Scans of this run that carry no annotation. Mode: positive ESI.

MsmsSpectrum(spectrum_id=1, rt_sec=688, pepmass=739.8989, moz=np.array([737.797, 736.799, 736.757, 735.829, 735.766, 684.803, 671.742, 632.790, 628.725, 575.692, 575.661, 570.637, 533.621, 481.515, 429.486, 421.460, 332.335, 309.289, 308.280, 306.261, 302.267, 290.271, 288.284, 288.251, 281.252, 280.278, 251.221, 245.233, 233.280, 217.225, 217.014, 189.213, 168.156, 147.957, 135.065, 131.106]), abundance=np.array([207, 371, 212, 141, 252, 306, 141, 146, 149, 157, 167, 177, 169, 159, 197, 146, 144, 199, 1000, 252, 141, 212, 174, 146, 146, 182, 157, 159, 144, 149, 151, 139, 151, 167, 167, 197]))

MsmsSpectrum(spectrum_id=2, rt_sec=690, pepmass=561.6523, moz=np.array([561.652, 559.755, 559.681, 559.624, 558.700, 523.618, 515.551, 491.417, 449.482, 415.404, 378.440, 361.386, 360.358, 338.375, 337.303, 331.998, 315.333, 313.060, 286.124, 269.105, 261.064, 255.889, 234.027, 229.065, 221.098, 219.014, 217.169, 189.240, 186.965, 166.000, 157.023, 141.149, 138.965, 135.062, 125.091, 108.012]), abundance=np.array([1000, 625, 124, 551, 169, 133, 178, 135, 257, 143, 116, 126, 119, 126, 352, 121, 135, 131, 181, 114, 166, 128, 135, 145, 138, 171, 114, 133, 131, 133, 126, 147, 133, 133, 143, 140]))

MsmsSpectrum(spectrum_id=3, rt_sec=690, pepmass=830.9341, moz=np.array([830.928, 828.971, 828.911, 827.958, 827.746, 770.906, 768.863, 707.416, 662.750, 635.222, 601.662, 549.090, 539.603, 487.177, 408.125, 394.405, 375.109, 360.332, 355.245, 338.397, 337.268, 334.304, 323.710, 314.906, 306.307, 293.301, 261.279, 255.180, 246.773, 228.978, 226.982, 219.010, 205.222, 162.126, 158.199, 108.008]), abundance=np.array([1000, 157, 329, 224, 130, 157, 242, 132, 150, 132, 136, 134, 125, 139, 128, 136, 128, 141, 132, 145, 136, 192, 163, 123, 145, 130, 128, 132, 132, 154, 148, 125, 139, 174, 157, 130]))

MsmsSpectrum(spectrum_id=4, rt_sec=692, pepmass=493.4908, moz=np.array([493.492, 491.404, 473.305, 449.402, 437.384, 429.347, 417.342, 408.871, 397.083, 384.835, 383.362, 383.327, 382.347, 381.340, 379.658, 377.383, 376.407, 376.241, 363.858, 359.231, 323.221, 318.904, 312.999, 270.193, 269.194, 249.120, 223.173, 207.153, 205.084, 184.934, 182.856, 172.068, 165.961, 158.993, 157.046, 138.938]), abundance=np.array([1000, 33, 34, 34, 41, 35, 41, 41, 42, 33, 36, 41, 177, 689, 34, 33, 34, 33, 34, 47, 35, 41, 39, 58, 87, 34, 41, 35, 47, 37, 35, 38, 34, 33, 47, 36]))

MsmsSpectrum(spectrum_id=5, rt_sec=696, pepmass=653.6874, moz=np.array([590.584, 546.495, 545.501, 544.478, 520.698, 520.423, 519.177, 432.324, 370.320, 352.935, 325.067, 315.828, 307.162, 292.093, 292.060, 282.263, 282.210, 281.182, 264.180, 262.165, 258.871, 243.139, 236.178, 227.197, 225.125, 224.896, 220.183, 220.145, 216.971, 202.901, 192.180, 191.014, 190.122, 150.122, 145.136, 131.097]), abundance=np.array([163, 308, 168, 992, 174, 171, 184, 276, 205, 174, 150, 158, 153, 153, 203, 153, 216, 166, 1000, 502, 150, 174, 245, 176, 540, 150, 171, 166, 237, 166, 187, 153, 166, 161, 171, 166]))

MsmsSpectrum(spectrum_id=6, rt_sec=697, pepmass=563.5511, moz=np.array([563.554, 561.654, 561.494, 561.448, 561.330, 560.642, 560.510, 515.433, 514.571, 451.402, 430.446, 427.366, 423.368, 403.326, 403.298, 377.270, 375.188, 327.297, 310.372, 299.367, 283.333, 282.340, 267.306, 260.864, 241.015, 219.220, 214.763, 193.056, 184.928, 177.152, 153.128, 140.933, 138.929, 124.120, 121.021, 95.110]), abundance=np.array([1000, 217, 215, 630, 119, 130, 272, 121, 116, 315, 158, 139, 114, 132, 128, 130, 126, 121, 201, 126, 123, 347, 116, 135, 151, 123, 144, 142, 121, 128, 135, 112, 116, 132, 132, 155]))

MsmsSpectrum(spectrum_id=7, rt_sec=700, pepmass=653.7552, moz=np.array([651.603, 551.523, 546.558, 544.537, 535.313, 496.441, 495.422, 479.473, 394.386, 346.095, 335.302, 313.089, 288.333, 285.004, 282.223, 276.202, 266.211, 264.208, 264.157, 253.029, 248.965, 247.171, 233.190, 225.147, 218.183, 209.206, 206.955, 192.201, 165.122, 163.163, 163.049, 159.015, 134.054, 108.079, 107.083, 80.976]), abundance=np.array([78, 72, 93, 64, 75, 63, 69, 68, 66, 64, 64, 67, 93, 72, 184, 81, 65, 1000, 78, 74, 71, 78, 78, 150, 100, 78, 81, 132, 69, 68, 66, 65, 86, 70, 67, 76]))

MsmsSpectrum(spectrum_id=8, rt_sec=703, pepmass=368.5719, moz=np.array([344.161, 326.303, 311.284, 268.276, 267.901, 238.952, 221.985, 214.228, 205.199, 203.148, 186.987, 185.054, 184.968, 176.136, 165.990, 162.127, 152.144, 149.198, 131.023, 123.165, 80.984]), abundance=np.array([310, 379, 310, 414, 644, 632, 345, 540, 345, 552, 575, 782, 598, 678, 632, 322, 506, 621, 540, 563, 1000]))

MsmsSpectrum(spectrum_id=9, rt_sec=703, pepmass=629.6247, moz=np.array([629.624, 627.812, 626.743, 619.636, 601.903, 597.681, 585.757, 560.684, 539.283, 533.614, 516.656, 467.310, 455.128, 411.256, 387.169, 377.428, 355.439, 353.067, 334.169, 320.375, 315.321, 304.131, 301.329, 293.329, 279.103, 266.072, 252.970, 225.982, 217.019, 206.975, 179.063, 176.133, 167.155, 159.031, 137.114, 107.067]), abundance=np.array([1000, 111, 122, 103, 94, 122, 120, 161, 143, 136, 115, 136, 105, 153, 164, 132, 105, 111, 94, 99, 126, 122, 109, 161, 94, 117, 101, 101, 115, 96, 94, 115, 99, 164, 113, 94]))

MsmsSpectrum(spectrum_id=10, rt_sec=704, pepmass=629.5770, moz=np.array([629.576, 627.898, 627.696, 626.230, 584.188, 571.199, 537.260, 489.091, 487.496, 483.527, 457.439, 433.978, 400.341, 368.390, 367.101, 347.215, 345.313, 331.127, 317.235, 309.265, 298.982, 260.909, 256.900, 239.171, 223.958, 209.148, 206.960, 192.095, 184.951, 176.128, 163.104, 162.105, 159.019, 157.171, 119.121, 80.983]), abundance=np.array([1000, 118, 120, 132, 127, 127, 170, 130, 123, 116, 118, 111, 137, 120, 125, 156, 125, 120, 111, 123, 146, 146, 134, 144, 160, 160, 120, 116, 175, 149, 113, 167, 111, 132, 127, 149]))

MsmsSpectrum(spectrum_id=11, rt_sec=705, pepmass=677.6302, moz=np.array([677.630, 675.707, 675.658, 619.195, 616.709, 612.072, 512.460, 507.459, 505.280, 483.177, 407.365, 407.080, 402.911, 399.065, 347.697, 345.358, 344.092, 342.188, 341.118, 338.267, 328.250, 315.291, 301.908, 297.242, 268.110, 258.039, 221.215, 219.026, 217.150, 216.995, 215.258, 201.022, 195.204, 169.205, 153.066, 141.009]), abundance=np.array([1000, 203, 134, 106, 101, 159, 110, 145, 123, 126, 108, 159, 119, 115, 108, 123, 117, 128, 130, 115, 123, 104, 106, 123, 115, 152, 145, 117, 104, 231, 128, 126, 128, 167, 119, 101]))

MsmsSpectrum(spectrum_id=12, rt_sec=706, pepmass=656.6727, moz=np.array([656.670, 654.605, 608.584, 601.762, 566.009, 546.538, 545.519, 544.517, 523.121, 467.468, 434.374, 432.363, 405.413, 383.306, 379.102, 365.123, 345.252, 342.008, 331.042, 326.076, 314.104, 306.208, 305.339, 231.235, 227.018, 226.142, 222.067, 201.110, 198.973, 161.105, 133.123, 131.074, 124.124, 113.101, 91.001, 87.114]), abundance=np.array([1000, 123, 105, 125, 132, 179, 211, 226, 108, 106, 93, 133, 106, 96, 94, 93, 108, 94, 94, 120, 115, 110, 98, 138, 103, 132, 99, 103, 98, 111, 108, 94, 93, 111, 98, 96]))

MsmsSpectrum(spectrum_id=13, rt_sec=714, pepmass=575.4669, moz=np.array([575.465, 573.396, 573.190, 572.520, 571.850, 555.365, 533.460, 531.364, 527.412, 517.473, 517.411, 516.430, 505.037, 464.332, 464.238, 463.333, 448.163, 421.352, 408.235, 405.340, 389.858, 389.831, 388.231, 375.806, 371.276, 331.006, 327.255, 325.266, 315.184, 309.210, 307.154, 271.206, 253.158, 134.027]), abundance=np.array([1000, 268, 96, 79, 91, 96, 77, 79, 69, 67, 110, 98, 158, 254, 84, 153, 81, 122, 67, 103, 62, 55, 134, 62, 134, 84, 86, 89, 158, 134, 110, 139, 96, 100]))

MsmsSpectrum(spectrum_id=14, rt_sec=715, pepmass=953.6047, moz=np.array([910.130, 909.752, 907.625, 893.790, 786.413, 783.641, 767.406, 732.462, 731.464, 729.342, 712.333, 679.110, 676.392, 675.664, 675.524, 675.400, 621.332, 620.341, 619.336, 611.490, 565.283, 564.274, 563.266, 528.343, 502.075, 419.372, 385.256, 331.226, 312.280, 306.124, 276.067, 261.187, 200.134, 157.128, 87.049, 86.111]), abundance=np.array([89, 88, 86, 91, 131, 84, 84, 185, 494, 271, 174, 104, 256, 142, 104, 402, 217, 126, 519, 101, 124, 554, 1000, 83, 107, 149, 107, 102, 89, 119, 83, 101, 155, 98, 93, 119]))

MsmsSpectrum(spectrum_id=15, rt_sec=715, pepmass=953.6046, moz=np.array([937.604, 893.784, 881.772, 847.705, 787.480, 785.410, 733.468, 732.467, 731.462, 730.339, 729.338, 712.341, 711.326, 676.400, 675.395, 666.488, 621.337, 620.339, 619.332, 575.803, 565.277, 564.270, 563.352, 563.266, 533.263, 527.336, 475.328, 471.270, 415.205, 373.224, 365.241, 231.108, 192.809, 159.093, 134.085, 87.049]), abundance=np.array([74, 108, 74, 78, 97, 124, 99, 270, 382, 182, 296, 79, 78, 145, 296, 71, 165, 285, 610, 82, 130, 377, 100, 1000, 82, 101, 84, 92, 194, 71, 75, 76, 79, 92, 86, 84]))

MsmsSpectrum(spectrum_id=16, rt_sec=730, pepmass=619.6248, moz=np.array([617.858, 617.756, 617.660, 616.836, 565.512, 559.749, 540.485, 503.514, 500.880, 492.770, 453.158, 451.179, 429.457, 429.045, 427.095, 403.272, 399.448, 379.896, 357.308, 331.339, 329.121, 328.893, 285.066, 260.236, 258.239, 251.037, 241.088, 236.168, 206.979, 196.945, 195.111, 184.965, 163.063, 141.018, 120.054, 91.015]), abundance=np.array([915, 840, 500, 1000, 490, 575, 509, 528, 462, 509, 481, 651, 472, 641, 472, 472, 472, 519, 500, 528, 538, 585, 575, 519, 481, 472, 566, 594, 462, 509, 538, 519, 528, 519, 707, 641]))

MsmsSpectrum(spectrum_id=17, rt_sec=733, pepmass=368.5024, moz=np.array([366.826, 365.932, 338.656, 329.312, 327.298, 325.399, 324.394, 323.668, 309.163, 305.858, 299.112, 290.738, 271.222, 255.102, 254.880, 237.796, 235.173, 233.122, 231.111, 220.837, 184.928, 184.238, 184.214, 164.961, 149.097, 148.971, 128.142, 124.117, 110.117, 91.072, 82.965]), abundance=np.array([297, 291, 316, 386, 354, 500, 1000, 215, 228, 297, 285, 487, 595, 234, 335, 184, 437, 392, 316, 297, 766, 285, 424, 228, 411, 456, 272, 418, 449, 165, 361]))

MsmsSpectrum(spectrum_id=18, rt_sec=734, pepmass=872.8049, moz=np.array([872.801, 871.057, 870.781, 868.886, 833.140, 795.591, 763.592, 756.724, 740.125, 738.973, 713.488, 705.730, 621.564, 566.875, 565.928, 549.142, 539.906, 539.476, 522.827, 505.445, 482.339, 481.436, 432.860, 402.920, 381.015, 363.017, 317.277, 277.274, 258.223, 227.001, 206.184, 203.176, 145.116, 133.017, 116.141, 99.100]), abundance=np.array([1000, 128, 323, 155, 141, 141, 121, 112, 130, 121, 159, 121, 150, 118, 114, 121, 114, 118, 128, 128, 123, 121, 125, 139, 121, 157, 137, 137, 162, 148, 121, 166, 128, 128, 128, 114]))

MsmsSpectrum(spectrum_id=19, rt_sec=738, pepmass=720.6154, moz=np.array([720.615, 658.305, 610.736, 609.488, 608.486, 581.049, 550.472, 548.458, 527.129, 501.358, 499.339, 496.364, 492.937, 457.311, 449.172, 437.320, 436.321, 391.943, 388.256, 313.165, 311.205, 290.987, 280.190, 276.998, 255.112, 245.030, 243.096, 231.996, 226.976, 203.146, 184.090, 177.086, 157.145, 149.009, 87.054, 80.960]), abundance=np.array([1000, 119, 104, 206, 332, 102, 110, 121, 114, 102, 104, 119, 100, 148, 104, 108, 114, 102, 104, 112, 117, 104, 116, 100, 129, 106, 102, 100, 102, 119, 138, 110, 100, 176, 205, 144]))

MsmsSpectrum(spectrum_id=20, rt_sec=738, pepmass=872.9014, moz=np.array([872.905, 870.883, 869.992, 868.979, 867.134, 812.863, 805.666, 677.209, 639.296, 616.090, 600.555, 600.341, 559.347, 551.690, 549.656, 513.508, 466.952, 447.529, 434.196, 420.333, 412.234, 400.145, 387.105, 376.152, 275.025, 258.240, 255.080, 228.993, 218.991, 216.993, 200.189, 186.185, 178.178, 159.018, 135.169, 47.051]), abundance=np.array([1000, 260, 117, 151, 100, 155, 107, 92, 145, 102, 92, 99, 97, 94, 90, 115, 94, 92, 102, 102, 92, 94, 100, 118, 95, 90, 104, 105, 89, 120, 90, 107, 92, 130, 97, 109]))

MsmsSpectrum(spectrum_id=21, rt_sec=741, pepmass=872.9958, moz=np.array([872.995, 871.253, 871.093, 870.983, 870.069, 860.883, 823.552, 812.945, 811.914, 543.267, 472.353, 453.984, 433.504, 429.382, 420.517, 420.397, 364.154, 363.327, 361.306, 316.333, 305.236, 303.807, 301.244, 299.281, 289.260, 267.275, 233.279, 222.965, 217.022, 206.985, 201.071, 194.217, 163.069, 159.113, 145.148, 115.122]), abundance=np.array([1000, 100, 96, 339, 165, 102, 104, 169, 111, 106, 93, 131, 100, 107, 98, 102, 104, 106, 130, 187, 111, 100, 113, 117, 113, 117, 111, 157, 107, 163, 104, 96, 113, 104, 115, 119]))

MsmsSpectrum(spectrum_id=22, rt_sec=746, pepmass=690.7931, moz=np.array([690.791, 687.815, 675.404, 662.517, 629.779, 611.645, 580.625, 577.629, 533.604, 524.640, 519.566, 497.707, 495.429, 466.025, 443.344, 433.507, 420.169, 409.350, 406.423, 393.468, 373.381, 332.969, 330.065, 303.283, 299.989, 295.067, 232.993, 227.056, 223.068, 217.016, 208.981, 159.033, 129.110, 102.117, 91.019, 82.983]), abundance=np.array([1000, 109, 105, 139, 130, 128, 107, 113, 107, 103, 122, 120, 135, 126, 111, 107, 128, 105, 120, 128, 105, 122, 130, 135, 145, 120, 137, 128, 113, 115, 126, 182, 120, 124, 120, 139]))

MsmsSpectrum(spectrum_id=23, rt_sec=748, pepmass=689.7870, moz=np.array([689.788, 687.750, 686.805, 686.738, 686.417, 685.730, 674.411, 625.265, 611.284, 579.615, 578.611, 577.614, 561.455, 556.913, 525.582, 519.256, 514.190, 481.254, 467.437, 447.430, 433.394, 424.503, 273.314, 270.158, 270.063, 266.952, 257.008, 245.945, 223.150, 215.241, 208.977, 206.992, 177.191, 147.070, 123.992, 109.068]), abundance=np.array([1000, 183, 113, 292, 125, 185, 95, 125, 85, 159, 253, 268, 85, 106, 100, 85, 122, 88, 83, 85, 92, 83, 85, 103, 86, 83, 86, 92, 106, 97, 88, 97, 94, 98, 91, 100]))

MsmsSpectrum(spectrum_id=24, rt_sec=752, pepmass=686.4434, moz=np.array([686.449, 602.443, 577.362, 520.455, 509.471, 505.826, 483.378, 433.012, 429.277, 425.254, 424.009, 423.150, 380.849, 378.825, 376.860, 368.788, 354.885, 344.743, 342.926, 313.133, 312.993, 295.114, 288.947, 282.075, 280.828, 257.066, 242.072, 241.114, 239.053, 226.951, 218.923, 216.921, 188.820, 168.837, 158.964, 80.952]), abundance=np.array([1000, 410, 514, 382, 389, 451, 438, 486, 472, 666, 396, 403, 403, 396, 417, 375, 403, 472, 424, 562, 472, 472, 431, 417, 444, 431, 479, 375, 826, 500, 451, 486, 431, 410, 438, 965]))

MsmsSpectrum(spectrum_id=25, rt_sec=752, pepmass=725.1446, moz=np.array([722.597, 722.547, 721.997, 721.377, 705.438, 687.458, 687.424, 686.434, 685.543, 685.434, 609.298, 606.509, 591.026, 589.558, 535.119, 472.954, 410.858, 392.797, 390.806, 378.939, 366.779, 348.804, 345.722, 289.106, 287.695, 287.185, 274.999, 266.972, 229.139, 226.950, 208.892, 184.891, 176.063, 175.133, 139.072, 87.043]), abundance=np.array([153, 171, 146, 153, 150, 148, 263, 357, 162, 1000, 141, 131, 127, 153, 143, 134, 136, 124, 131, 129, 124, 124, 171, 124, 139, 131, 162, 150, 155, 225, 160, 134, 136, 146, 181, 204]))

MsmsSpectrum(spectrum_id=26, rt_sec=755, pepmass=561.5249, moz=np.array([561.530, 559.713, 559.652, 559.579, 529.674, 515.505, 482.351, 465.467, 423.360, 404.048, 397.199, 379.351, 375.061, 369.365, 346.185, 342.892, 332.302, 303.247, 296.037, 290.030, 252.971, 251.225, 242.179, 242.129, 221.096, 217.164, 197.073, 194.779, 185.215, 178.117, 175.094, 135.055, 123.086, 110.076, 94.918, 80.978]), abundance=np.array([602, 1000, 154, 582, 125, 230, 114, 121, 123, 168, 141, 166, 183, 123, 174, 161, 128, 112, 145, 134, 179, 157, 119, 125, 121, 114, 154, 132, 119, 123, 128, 121, 119, 121, 114, 159]))

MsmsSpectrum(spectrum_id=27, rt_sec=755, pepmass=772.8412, moz=np.array([772.838, 769.788, 768.942, 699.773, 647.241, 634.643, 601.557, 521.551, 519.545, 508.215, 445.265, 442.324, 394.383, 391.420, 387.120, 361.917, 344.765, 335.342, 282.175, 266.942, 252.266, 227.037, 222.921, 215.095, 205.187, 203.195, 201.185, 196.933, 195.070, 164.066, 135.057, 131.080, 108.008, 101.119, 95.883, 91.011]), abundance=np.array([1000, 127, 159, 127, 125, 130, 132, 132, 195, 149, 137, 171, 144, 130, 161, 147, 171, 161, 147, 166, 139, 151, 154, 135, 168, 132, 132, 127, 151, 144, 149, 125, 151, 178, 171, 123]))

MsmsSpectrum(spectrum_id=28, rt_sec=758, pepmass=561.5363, moz=np.array([561.529, 559.721, 559.656, 559.586, 559.445, 559.360, 558.613, 543.255, 531.759, 523.524, 519.515, 515.517, 513.542, 474.454, 462.542, 399.429, 380.358, 372.313, 371.301, 365.158, 289.213, 286.135, 282.888, 279.219, 255.175, 232.987, 231.079, 227.032, 217.001, 208.979, 197.068, 184.959, 162.115, 160.990, 159.021, 80.978]), abundance=np.array([906, 394, 128, 1000, 133, 172, 128, 126, 135, 118, 155, 203, 138, 130, 140, 123, 128, 244, 135, 147, 121, 135, 114, 184, 114, 176, 130, 138, 121, 142, 133, 114, 200, 130, 191, 138]))

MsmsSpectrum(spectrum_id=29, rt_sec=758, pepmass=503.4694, moz=np.array([503.470, 501.561, 500.554, 458.449, 457.447, 437.363, 415.469, 411.475, 411.418, 406.477, 394.343, 385.365, 382.117, 378.267, 371.304, 365.283, 321.250, 301.321, 297.207, 291.178, 282.176, 280.982, 244.115, 231.073, 221.000, 219.003, 217.165, 197.182, 184.962, 176.136, 165.988, 164.980, 163.050, 109.117, 96.958, 89.030]), abundance=np.array([1000, 321, 160, 218, 345, 155, 166, 130, 133, 160, 133, 146, 180, 155, 130, 144, 149, 146, 155, 168, 135, 185, 122, 127, 146, 135, 133, 146, 124, 135, 144, 133, 160, 163, 124, 152]))

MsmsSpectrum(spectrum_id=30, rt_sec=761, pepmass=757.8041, moz=np.array([757.804, 691.721, 649.625, 645.643, 639.213, 592.561, 517.628, 509.882, 477.427, 432.209, 424.989, 423.094, 394.908, 378.164, 374.938, 374.346, 371.281, 370.100, 359.328, 345.286, 341.282, 337.104, 320.323, 293.970, 257.841, 256.919, 229.219, 216.993, 208.955, 200.183, 184.132, 117.132, 115.111, 105.011, 87.076, 82.971]), abundance=np.array([1000, 433, 122, 165, 135, 120, 140, 129, 129, 129, 135, 144, 131, 138, 135, 120, 115, 124, 129, 117, 115, 147, 131, 133, 124, 122, 160, 214, 138, 126, 140, 124, 133, 126, 142, 131]))

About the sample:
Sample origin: Mus musculus
Acquired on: maXis
Study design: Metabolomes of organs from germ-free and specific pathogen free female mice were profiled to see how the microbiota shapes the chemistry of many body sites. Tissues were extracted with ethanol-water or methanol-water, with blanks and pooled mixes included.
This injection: method: extraction ethanol-water (9:1); C18 positive ESI; sex: female; extract: ethanol-water (9:1); genotype: germ free; health: healthy
Title: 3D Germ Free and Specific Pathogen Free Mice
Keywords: mouse
Accession: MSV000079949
